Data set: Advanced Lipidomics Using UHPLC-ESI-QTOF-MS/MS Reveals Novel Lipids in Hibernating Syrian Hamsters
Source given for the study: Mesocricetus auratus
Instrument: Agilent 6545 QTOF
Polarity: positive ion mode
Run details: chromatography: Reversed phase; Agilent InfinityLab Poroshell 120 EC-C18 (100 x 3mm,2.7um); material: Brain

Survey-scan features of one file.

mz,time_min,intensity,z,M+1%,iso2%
110.071,18.62,3.4e2,-,-,-
258.181,18.62,3.3e2,-,-,-
100.076,18.64,3.9e2,-,-,-
230.957,18.64,3.5e2,-,-,-
162.112,18.67,4.3e2,-,-,-
221.117,18.67,3.1e2,-,-,-
148.954,18.71,4.1e2,-,-,-
100.112,18.71,3.2e2,-,-,-
188.969,18.71,2.9e2,-,-,-
287.207,18.71,4.4e2,-,-,-
558.420,18.71,3.9e2,-,-,-
126.111,18.73,5.1e2,-,-,-
300.201,18.75,3.9e2,-,-,-
182.164,18.80,3.7e2,-,-,-
156.076,18.81,3.2e2,-,-,-
198.185,18.84,4.5e2,-,-,-
130.086,18.84,3.9e2,-,-,-
221.117,18.84,3.1e2,-,-,-
367.270,18.84,3.0e2,-,-,-
157.170,18.85,3.5e2,-,-,-
208.133,18.85,2.8e2,-,-,-
279.094,18.91,3.7e2,-,-,-
